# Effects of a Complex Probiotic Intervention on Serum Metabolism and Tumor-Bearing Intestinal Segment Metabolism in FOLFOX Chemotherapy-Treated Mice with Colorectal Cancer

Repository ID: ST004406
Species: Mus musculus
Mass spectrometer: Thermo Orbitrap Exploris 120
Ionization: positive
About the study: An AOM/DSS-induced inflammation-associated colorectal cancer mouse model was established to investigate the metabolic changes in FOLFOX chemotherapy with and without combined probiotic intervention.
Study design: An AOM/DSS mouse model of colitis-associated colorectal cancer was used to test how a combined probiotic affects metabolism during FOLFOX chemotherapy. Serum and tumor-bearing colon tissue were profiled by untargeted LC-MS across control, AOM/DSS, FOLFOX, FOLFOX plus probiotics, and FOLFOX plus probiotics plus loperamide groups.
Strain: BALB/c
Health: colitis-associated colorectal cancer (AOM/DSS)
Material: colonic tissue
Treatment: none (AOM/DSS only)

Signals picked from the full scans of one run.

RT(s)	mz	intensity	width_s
113	116.143	1.9e5	39
113	539.283	1.8e5	5
113	880.588	1.3e6	3
113	602.349	1.2e6	3
113	987.675	9.9e5	5
113	650.460	9.9e5	3
113	472.399	9.3e5	3
113	586.328	8.2e5	3
113	606.363	7.1e5	3
113	158.012	6.8e5	23
113	558.353	5.2e5	3
113	131.094	4.7e5	3
113	810.526	4.5e5	5
113	985.660	4.5e5	3
113	526.430	4.0e5	5
113	858.524	3.7e5	4
113	860.536	3.5e5	4
113	874.494	2.9e5	3
113	185.059	2.2e5	22
113	227.139	2.1e5	7
114	534.353	1.7e6	3
114	852.557	1.4e6	3
114	1043.700	1.2e6	3
114	454.293	1.2e6	3
114	854.573	1.1e6	3
114	580.408	1.1e6	3
114	452.278	8.5e5	3
114	206.077	2.7e5	16
114	116.107	2.6e5	3
114	174.102	2.0e5	3
115	532.337	1.8e6	3
115	554.359	1.2e6	3
115	788.543	1.0e6	3
115	530.322	6.0e5	4
115	335.221	2.8e5	4
115	231.058	2.2e5	41
115	584.357	1.7e5	4
115	1019.701	1.9e6	4
115	314.145	1.9e6	9
115	353.231	1.9e6	4
115	1017.684	1.6e6	3
115	542.320	1.6e6	3
115	558.296	1.3e6	3
115	706.378	1.0e6	3
115	294.070	6.8e5	8
115	409.198	6.1e5	5
115	314.232	4.9e5	3
115	380.130	4.5e5	8
115	393.224	4.4e5	3
115	367.056	2.0e5	11
115	294.090	1.9e5	7
116	622.430	1.6e6	3
116	506.323	1.6e6	3
116	507.324	1.5e6	3
116	1015.670	1.5e6	3
116	138.043	1.4e6	5
116	574.315	1.3e6	3
116	332.096	1.2e6	7
116	327.141	1.1e6	9
116	802.375	1.0e6	2
116	124.086	9.4e5	3
116	342.177	8.9e5	4
116	505.203	8.0e5	3
116	888.557	7.7e5	3
116	578.331	7.5e5	2
116	357.188	3.9e5	10
116	119.035	3.8e5	3
116	395.178	3.7e5	9
116	762.526	3.2e5	4
116	351.078	3.1e5	11
116	390.161	2.6e5	7
116	138.054	2.6e5	5
116	619.158	2.3e5	3
116	317.210	2.0e5	3
116	662.280	1.8e5	3
116	294.080	1.8e5	6
117	478.328	1.3e6	4
117	312.216	7.2e5	3
117	302.207	3.7e5	3
117	523.396	3.3e5	3
117	431.131	1.6e5	8
117	408.082	1.5e5	5
117	290.269	1.3e5	39
117	520.280	1.9e6	3
117	430.352	7.6e5	2
117	772.384	7.1e5	3
117	404.142	3.5e5	10
117	563.245	2.6e5	4
117	660.101	2.5e5	9
118	518.265	1.7e6	3
118	770.370	7.2e5	3
118	188.128	6.9e5	3
118	97.076	6.7e5	75
118	535.214	6.3e5	3
118	295.165	6.0e5	5
118	492.308	4.8e5	3
118	561.155	4.4e5	5
118	171.055	3.5e5	9
118	411.057	2.7e5	11
118	302.088	1.2e5	9
119	285.082	8.6e5	4
119	485.235	8.4e5	3
119	170.117	7.6e5	4
119	153.040	4.3e5	3
119	492.344	3.9e5	3
119	500.274	3.3e5	3
119	313.051	2.2e5	11
119	174.102	2.1e5	3
119	395.079	2.1e5	11
119	370.146	1.3e5	5
119	490.291	1.2e6	3
119	560.337	8.6e5	3
119	628.381	2.6e5	8
119	323.038	2.1e5	5
119	150.977	1.8e5	4
119	397.182	1.4e5	5
120	504.284	1.6e6	3
120	502.326	1.5e6	3
120	734.409	1.5e6	3
120	490.327	9.8e5	3
120	518.300	9.6e5	3
120	120.102	6.1e5	40
120	506.302	5.5e5	3
120	307.062	4.5e5	5
120	307.066	3.2e5	9
120	125.071	2.5e5	33
120	81.045	2.0e5	30
120	381.125	1.9e5	6
120	100.039	1.7e5	34
120	332.069	1.7e5	3
120	614.483	1.2e5	7
120	392.156	1.2e5	3
120	84.064	1.1e5	35
121	412.305	1.3e6	3
121	128.143	8.1e5	25
121	288.217	7.6e5	3
121	474.259	6.6e5	3
121	402.321	6.0e5	3
121	382.146	3.9e5	10
121	526.267	2.8e5	3
121	650.395	2.3e5	7
121	124.039	2.3e5	3
121	342.238	2.0e5	6
121	291.091	1.9e5	7
121	357.116	1.6e5	3
121	179.081	1.3e5	16
121	285.098	1.3e5	7
121	302.063	1.3e5	6
121	84.044	1.1e5	28
121	171.149	8.0e5	117
121	107.049	6.2e5	15
121	289.150	4.4e5	3
121	196.080	2.6e5	3
121	329.025	1.8e5	10
121	313.124	1.4e5	6
121	177.066	1.2e5	26
122	478.269	1.3e6	3
122	476.310	8.5e5	3
122	492.285	4.9e5	3
122	500.251	3.2e5	2
122	110.071	2.1e5	33
122	169.060	1.4e5	23
122	184.144	1.4e5	18
122	137.107	1.2e5	34
122	184.108	1.1e5	19
123	267.072	2.5e5	18
123	672.409	2.1e5	10
123	167.081	1.4e5	36
123	384.274	1.6e6	3
123	392.021	7.5e5	10
123	426.298	7.0e5	3
123	376.047	5.5e5	10
123	286.201	2.5e5	5
123	407.995	1.8e5	10
123	476.999	1.5e5	8
123	414.003	1.4e5	10
124	198.062	8.2e5	3
124	332.218	3.2e5	5
124	172.083	2.6e5	5
124	694.422	1.5e5	9
125	412.282	5.2e5	3
125	302.207	1.8e5	3
125	540.366	1.2e6	3
125	158.972	1.4e5	9
125	123.055	1.4e5	33
126	274.201	8.6e5	4
126	344.243	4.3e5	3
127	288.192	1.3e6	4
127	160.133	4.2e5	4
127	273.048	1.9e5	4
127	135.091	1.6e5	15
127	358.259	1.4e6	3
127	512.335	8.9e5	2
127	281.149	8.7e5	3
127	335.222	1.9e5	4
127	257.074	1.3e5	4
128	267.134	1.6e6	3
128	70.029	6.5e5	26
128	426.321	4.6e5	4
128	152.057	3.7e5	5
128	129.066	2.7e5	33
128	146.092	2.6e5	15
128	149.071	2.5e5	37
128	216.113	1.4e5	4
128	193.144	1.4e5	35
128	317.211	1.2e5	3
129	108.055	1.1e6	23
129	165.065	6.9e5	35
129	113.046	4.6e5	31
129	268.104	1.6e5	19
129	146.027	1.3e5	4
129	192.944	1.2e5	25
129	716.435	1.2e5	12
129	168.065	1.2e5	24
130	87.055	3.9e5	30
130	97.039	3.2e5	20
130	101.107	2.2e5	33
130	309.870	1.3e5	24
130	293.896	1.2e5	23
130	112.050	1.1e6	14
130	291.097	9.8e5	4
130	107.967	7.2e5	31
130	123.941	5.6e5	29
130	139.915	5.0e5	27
130	191.048	4.9e5	3
130	208.918	2.5e5	26
130	224.892	1.9e5	26
131	148.039	2.9e5	33
131	131.081	1.2e5	31
131	272.185	1.1e5	5
131	119.064	1.1e5	12
132	163.050	1.0e6	36
132	202.097	5.5e5	4
132	185.071	4.0e5	4
132	87.092	2.8e5	14
132	330.227	2.1e5	3
132	152.118	1.2e5	21
132	738.448	1.1e5	10
133	237.123	6.5e5	3
133	512.174	2.6e5	3
133	367.026	2.4e5	4
133	150.077	1.5e5	6
133	329.182	1.4e5	9
133	213.123	1.3e5	14
133	231.134	9.9e4	13
133	355.136	5.9e5	4
133	120.080	3.7e5	4
133	357.152	2.5e5	3
133	351.052	1.9e5	3
133	368.023	1.3e5	3
133	326.083	1.3e5	3
133	113.107	1.2e5	14
134	130.097	9.6e5	6
134	144.065	1.7e5	7
134	100.112	1.6e5	35
134	318.202	1.3e5	4
135	263.139	1.4e6	4
135	155.129	1.0e6	34
136	102.066	1.5e6	15
136	99.092	1.2e6	23
136	205.982	3.4e5	8
136	190.008	3.0e5	7
136	221.956	1.4e5	7
136	248.103	1.2e5	3
136	290.960	1.1e5	6
136	221.095	4.8e5	4
136	258.170	3.0e5	7
136	140.093	1.4e5	4
137	415.303	1.1e5	3
138	112.062	6.7e5	26
138	141.138	1.5e5	30
139	258.108	6.0e5	4
139	126.066	2.4e5	14
139	251.106	1.3e6	3
139	88.087	1.1e6	15
139	260.053	3.2e5	7
139	204.087	2.9e5	7
139	336.203	1.3e5	4
140	160.076	1.0e6	5
140	182.027	7.2e5	4
140	177.102	3.3e5	5
140	196.097	1.8e5	4
140	139.098	1.3e5	6
141	244.079	1.3e6	7
141	187.047	3.6e5	25
141	328.223	1.6e5	7
141	304.087	1.5e5	6
141	230.158	1.1e5	6
141	320.065	1.0e5	5
141	196.144	1.0e5	35
141	253.118	1.5e6	3
141	161.071	8.9e5	15
141	268.152	4.3e5	3
141	570.283	4.3e5	3
141	546.282	3.8e5	3
141	155.118	2.7e5	43
141	200.082	2.5e5	4
141	323.039	2.1e5	9
141	211.039	1.7e5	3
141	85.028	1.5e5	4
141	75.055	1.5e5	12
141	284.126	1.4e5	3
141	315.109	1.3e5	19
141	85.030	1.1e5	3
141	187.144	1.1e5	4
141	215.103	1.0e5	3
141	216.134	9.9e4	28
142	524.298	5.6e5	3
142	217.166	5.4e5	4
142	184.073	5.2e5	9
142	621.304	4.5e5	2
142	401.287	2.9e5	3
142	187.096	2.1e5	4
142	308.197	1.4e5	2
142	192.003	1.2e5	3
142	162.112	1.2e5	16
142	216.077	1.1e5	6
143	122.081	7.9e5	35
143	238.093	6.1e5	3
143	128.082	4.7e5	42
143	103.061	3.5e5	23
143	326.146	3.2e5	3
143	318.228	3.2e5	4
143	260.075	3.1e5	3
143	263.175	3.0e5	8
143	224.113	2.8e5	3
143	179.118	2.2e5	82
143	276.049	1.9e5	3
143	146.117	1.8e5	5
143	144.982	1.6e5	24
143	203.021	1.5e5	27
143	248.103	1.4e5	6
143	164.082	1.3e5	33
143	158.129	1.6e6	28
143	151.086	3.1e5	16
143	259.069	2.2e5	9
143	158.154	2.2e5	26
143	141.113	1.8e5	20
143	144.113	1.6e5	15
143	204.123	1.5e5	6
143	117.066	1.4e5	33
143	126.055	1.1e5	31
143	145.108	1.0e5	11
144	140.118	6.8e5	31
144	266.139	3.6e5	3
144	175.086	3.4e5	6
144	114.091	3.2e5	11
144	160.097	2.8e5	3
144	192.113	2.5e5	5
144	172.063	2.3e5	4
144	261.144	1.7e5	3
144	123.092	1.7e5	21
144	191.094	1.5e5	4
144	100.076	1.5e5	35
144	227.139	1.3e5	13
144	137.059	1.0e5	18
145	112.087	8.1e5	10
145	70.065	7.9e5	10
145	256.140	5.9e5	11
145	263.124	4.6e5	3
145	245.113	2.1e5	3
145	227.070	1.2e5	5
145	106.086	1.0e5	28
146	526.314	1.4e6	3
146	302.218	4.5e5	6
146	548.297	2.5e5	4
146	98.071	1.3e5	31
146	224.089	1.9e5	8
146	160.901	1.5e5	39
146	94.930	1.1e5	44
147	104.992	4.3e5	19
147	247.004	1.9e5	13
147	118.122	1.6e5	4
147	78.956	1.5e5	33
147	262.979	1.4e5	13
147	165.001	1.3e5	8
148	583.324	1.0e6	2
148	137.065	2.8e5	22
148	130.050	1.9e5	4
148	225.084	1.2e5	3
148	201.123	1.1e5	8
148	148.060	1.0e5	20
148	227.086	1.4e6	4
148	243.060	8.9e5	4
148	302.196	8.2e5	3
148	90.091	7.1e5	6
148	170.081	4.4e5	4
148	581.308	2.1e5	4
148	223.093	1.7e5	12
148	144.077	1.1e5	8
149	114.066	1.7e6	32
149	244.154	1.1e6	4
149	210.050	4.6e5	5
149	156.149	3.2e5	19
149	89.071	3.1e5	16
149	111.016	2.6e5	14
149	199.108	2.1e5	11
149	289.010	2.0e5	4
149	115.086	1.8e5	35
149	132.077	1.7e5	37
